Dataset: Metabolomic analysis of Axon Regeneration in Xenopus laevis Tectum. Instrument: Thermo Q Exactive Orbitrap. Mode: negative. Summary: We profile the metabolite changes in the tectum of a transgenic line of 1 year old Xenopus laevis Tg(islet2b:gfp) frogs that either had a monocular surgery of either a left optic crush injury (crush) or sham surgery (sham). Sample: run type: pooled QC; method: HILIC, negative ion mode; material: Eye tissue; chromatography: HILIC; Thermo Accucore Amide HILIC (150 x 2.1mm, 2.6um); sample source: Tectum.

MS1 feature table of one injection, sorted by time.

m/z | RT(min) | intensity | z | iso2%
256.0496 | 7.58 | 4.0e3 | - | -
172.9406 | 7.58 | 3.2e3 | - | -
228.9027 | 7.58 | 3.0e3 | - | -
167.9310 | 7.58 | 2.4e3 | - | -
146.9377 | 7.58 | 2.1e3 | - | -
248.8871 | 7.58 | 2.1e3 | - | -
187.8604 | 7.58 | 2.0e3 | - | -
208.9342 | 7.58 | 1.9e3 | - | -
126.8800 | 7.58 | 1.7e3 | - | -
138.8592 | 7.58 | 1.6e3 | - | -
257.9192 | 7.58 | 1.5e3 | - | -
121.9430 | 7.58 | 1.3e3 | - | -
150.9407 | 7.58 | 1.2e3 | - | -
128.8770 | 7.58 | 1.2e3 | - | -
197.9627 | 7.58 | 1.1e3 | - | -
421.2271 | 7.58 | 1.0e3 | - | -
152.8828 | 7.58 | 9.9e2 | - | -
231.9315 | 7.58 | 9.3e2 | - | -
188.9712 | 7.58 | 9.1e2 | - | -
218.8739 | 7.58 | 8.8e2 | - | -
400.9097 | 7.58 | 8.1e2 | - | -
182.0219 | 7.58 | 7.8e2 | - | -
168.8355 | 7.58 | 7.5e2 | - | -
203.9468 | 7.58 | 7.1e2 | - | -
325.9068 | 7.58 | 7.1e2 | - | -
142.9953 | 7.58 | 6.6e2 | - | -
468.8971 | 7.58 | 6.4e2 | - | -
173.0845 | 7.58 | 6.4e2 | - | -
181.8992 | 7.58 | 5.7e2 | - | -
306.8461 | 7.58 | 5.1e2 | - | -
68.9944 | 7.58 | 5.0e2 | - | -
155.8733 | 7.61 | 3.0e3 | - | -
184.8859 | 7.61 | 1.3e3 | - | -
189.8575 | 7.61 | 1.2e3 | - | -
192.9283 | 7.61 | 1.0e3 | - | -
87.7232 | 7.61 | 9.4e2 | - | -
136.9088 | 7.61 | 7.4e2 | - | -
145.9408 | 7.61 | 5.5e2 | - | -
80.9736 | 7.66 | 1.3e4 | - | -
157.8710 | 7.66 | 6.3e2 | - | -
94.0483 | 7.69 | 3.0e2 | - | -
102.9556 | 7.76 | 9.6e3 | - | -
134.8651 | 7.82 | 7.9e3 | - | -
92.0058 | 7.82 | 6.5e3 | - | -
92.9268 | 7.82 | 4.1e3 | - | -
180.8990 | 7.82 | 3.9e3 | - | -
129.9748 | 7.82 | 3.9e3 | - | -
94.9239 | 7.82 | 2.5e3 | - | -
84.9499 | 7.82 | 2.4e3 | - | -
150.9407 | 7.82 | 1.1e3 | - | -
157.8712 | 7.82 | 7.3e2 | - | -
134.8639 | 7.87 | 8.8e3 | - | -
82.9529 | 7.87 | 6.5e3 | - | -
81.0829 | 7.87 | 4.3e2 | - | -
186.8830 | 7.92 | 6.5e2 | - | -
789.5060 | 7.97 | 6.6e2 | - | -
248.9606 | 8.00 | 1.5e4 | - | -
170.8701 | 8.00 | 1.2e4 | - | -
190.9279 | 8.00 | 1.1e4 | - | -
128.9586 | 8.00 | 1.0e4 | - | -
158.8459 | 8.00 | 9.1e3 | - | -
136.8621 | 8.00 | 9.1e3 | - | -
235.0836 | 8.00 | 8.3e3 | - | -
170.9436 | 8.00 | 7.8e3 | - | -
172.8672 | 8.00 | 7.7e3 | - | -
316.9481 | 8.00 | 5.9e3 | - | -
180.8990 | 8.00 | 5.2e3 | - | -
238.9317 | 8.00 | 5.1e3 | - | -
166.8324 | 8.00 | 4.6e3 | - | -
129.9748 | 8.00 | 4.5e3 | - | -
258.9161 | 8.00 | 4.5e3 | - | -
164.9468 | 8.00 | 3.8e3 | - | -
161.8416 | 8.00 | 3.7e3 | - | -
256.0496 | 8.00 | 3.6e3 | - | -
119.9459 | 8.00 | 3.5e3 | - | -
127.0002 | 8.00 | 3.4e3 | - | -
136.8610 | 8.00 | 3.3e3 | - | -
189.9311 | 8.00 | 3.3e3 | - | -
113.9879 | 8.00 | 3.2e3 | - | -
187.8605 | 8.00 | 3.1e3 | - | -
264.9347 | 8.00 | 3.1e3 | - | -
137.0082 | 8.00 | 2.8e3 | - | -
306.9194 | 8.00 | 2.6e3 | - | -
155.8733 | 8.00 | 2.6e3 | - | -
170.8325 | 8.00 | 2.5e3 | - | -
126.8800 | 8.00 | 2.4e3 | - | -
326.9037 | 8.00 | 2.2e3 | - | -
228.9027 | 8.00 | 2.1e3 | - | -
232.9348 | 8.00 | 2.1e3 | - | -
230.8998 | 8.00 | 1.9e3 | - | -
254.9171 | 8.00 | 1.7e3 | - | -
138.8592 | 8.00 | 1.7e3 | - | -
164.9266 | 8.00 | 1.5e3 | - | -
114.9887 | 8.00 | 1.5e3 | - | -
128.8771 | 8.00 | 1.4e3 | - | -
192.9284 | 8.00 | 1.4e3 | - | -
186.1031 | 8.00 | 1.4e3 | - | -
254.9058 | 8.00 | 1.3e3 | - | -
255.8222 | 8.00 | 1.3e3 | - | -
171.8703 | 8.00 | 1.2e3 | - | -
